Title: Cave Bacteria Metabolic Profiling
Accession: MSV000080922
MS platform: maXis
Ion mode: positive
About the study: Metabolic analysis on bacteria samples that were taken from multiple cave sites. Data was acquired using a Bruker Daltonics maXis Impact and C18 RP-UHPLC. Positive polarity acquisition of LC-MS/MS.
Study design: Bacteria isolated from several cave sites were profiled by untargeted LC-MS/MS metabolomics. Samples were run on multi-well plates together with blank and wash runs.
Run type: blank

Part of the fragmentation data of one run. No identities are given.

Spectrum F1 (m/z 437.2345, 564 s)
Strong (>30%): 437.237. Medium (5-30%): 95.097 123.078 123.117 160.085 189.089 246.100 252.231 262.106 267.121 303.295 394.409 431.364 435.275.

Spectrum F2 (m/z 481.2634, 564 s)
Strong (>30%): 481.263. Medium (5-30%): 95.085 172.098 184.888 219.217 281.247 441.337 466.247 478.295 479.245. Weak (<5%): 109.105 163.143 279.267 375.396.

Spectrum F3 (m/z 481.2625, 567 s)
Strong (>30%): 481.263. Medium (5-30%): 85.099 115.111 121.103 158.080 161.116 172.100 208.225 240.086 343.270 403.359 435.337 479.251 479.297.

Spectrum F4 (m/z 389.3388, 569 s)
Strong (>30%): 149.024. Medium (5-30%): 150.027 184.886. Weak (<5%): 95.085 121.032 130.084 158.022 202.165 209.140 241.136 251.893 288.274 343.221 387.320.

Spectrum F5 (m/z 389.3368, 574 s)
Strong (>30%): 149.023. Medium (5-30%): 113.056 133.098 165.094 166.091 167.035 181.154 193.006 201.121 203.181 229.118 350.195 387.239 389.341.

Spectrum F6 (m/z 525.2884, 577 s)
Strong (>30%): 525.287. Medium (5-30%): 108.042 123.115 127.075 183.032 190.899 336.327 357.204 441.802 445.408 477.460 483.443 487.446 522.589.

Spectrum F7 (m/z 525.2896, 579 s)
Strong (>30%): 525.288. Medium (5-30%): 119.086 123.122 137.137 166.135 190.902 217.159 255.103 443.381 461.439 481.357 482.287 522.633 523.268.

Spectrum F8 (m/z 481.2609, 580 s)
Strong (>30%): 481.262. Medium (5-30%): 97.100 125.093 127.117 169.123 172.093 184.052 210.050 213.123 303.271 329.187 331.293 366.872 384.311.

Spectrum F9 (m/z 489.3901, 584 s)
Strong (>30%): 184.889 487.415 489.389. Medium (5-30%): 121.105 126.100 147.093 164.163 193.078 263.156 359.315 443.391 444.390 486.338 487.373.

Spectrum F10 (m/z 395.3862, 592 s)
Strong (>30%): 134.096 322.254 393.210. Medium (5-30%): 95.083 121.099 135.114 149.022 151.149 172.098 178.050 209.137 250.236 303.271 349.313.

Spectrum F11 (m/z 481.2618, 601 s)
Strong (>30%): 481.261. Medium (5-30%): 131.083 137.098 150.139 161.131 172.100 177.160 208.207 209.195 317.314 319.222 378.101 441.307 479.249.

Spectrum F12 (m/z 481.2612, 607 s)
Strong (>30%): 481.263. Medium (5-30%): 80.950 97.102 107.051 109.101 123.081 127.039 133.098 135.122 147.121 172.097 205.184 340.158 479.244.
